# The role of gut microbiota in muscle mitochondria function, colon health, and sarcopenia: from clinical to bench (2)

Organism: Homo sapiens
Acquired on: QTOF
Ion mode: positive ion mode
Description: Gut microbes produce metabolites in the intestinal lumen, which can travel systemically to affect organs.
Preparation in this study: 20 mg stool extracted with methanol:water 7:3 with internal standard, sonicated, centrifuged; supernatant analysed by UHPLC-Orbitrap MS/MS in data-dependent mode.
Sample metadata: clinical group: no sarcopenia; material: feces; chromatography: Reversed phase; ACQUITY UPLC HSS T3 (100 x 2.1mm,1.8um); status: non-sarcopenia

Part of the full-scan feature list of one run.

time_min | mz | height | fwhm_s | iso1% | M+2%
0.09 | 923.0 | 3.9e4 | 16 | - | -
0.39 | 923.0 | 3.8e4 | 9 | - | -
0.41 | 922.0 | 3.0e5 | 11 | - | -
0.57 | 922.0 | 3.0e5 | 15 | 13 | -
0.69 | 279.0 | 1.0e4 | 3 | 13 | 28
0.70 | 376.9 | 1.2e4 | 3 | 17 | 29
0.71 | 136.9 | 2.7e4 | 3 | 2 | 11
0.71 | 234.9 | 8.6e3 | 2 | - | -
0.71 | 316.9 | 4.2e3 | 3 | - | -
0.71 | 474.9 | 2.7e3 | 3 | 20 | -
0.71 | 332.9 | 1.1e4 | 2 | - | -
0.71 | 334.9 | 2.6e3 | 2 | - | -
0.72 | 223.0 | 3.4e3 | 4 | 26 | -
0.74 | 296.1 | 6.6e3 | 2 | - | -
0.76 | 145.2 | 5.2e5 | 3 | 5 | -
0.76 | 86.1 | 1.2e5 | 3 | 3 | -
0.79 | 203.1 | 1.1e4 | 3 | 6 | 5
0.79 | 136.9 | 5.7e3 | 3 | - | -
0.79 | 332.9 | 3.2e3 | 2 | - | -
0.81 | 146.2 | 1.4e4 | 1 | - | -
0.81 | 276.3 | 1.1e4 | 2 | 12 | -
0.81 | 170.1 | 5.0e3 | 3 | - | -
0.81 | 130.1 | 2.9e5 | 2 | 5 | 14
0.81 | 104.1 | 2.9e4 | 2 | 4 | -
0.81 | 273.2 | 2.3e4 | 1 | - | -
0.81 | 160.1 | 1.2e4 | 1 | - | -
0.81 | 235.2 | 7.3e3 | 2 | 10 | -
0.81 | 288.3 | 3.8e3 | 2 | 14 | 15
0.81 | 247.2 | 3.7e3 | 2 | - | -
0.82 | 165.1 | 2.1e4 | 3 | - | -
0.82 | 182.1 | 3.1e3 | 2 | - | -
0.83 | 261.2 | 1.8e5 | 2 | 7 | -
0.83 | 273.2 | 1.6e5 | 1 | 7 | -
0.83 | 144.1 | 4.4e4 | 2 | 5 | 8
0.83 | 71.1 | 1.5e4 | 4 | 9 | -
0.83 | 94.1 | 1.0e4 | 2 | 6 | -
0.83 | 187.2 | 1.0e4 | 1 | 12 | -
0.83 | 88.1 | 9.1e3 | 4 | - | -
0.83 | 118.1 | 5.9e3 | 3 | - | -
0.83 | 267.2 | 4.2e3 | 2 | 15 | -
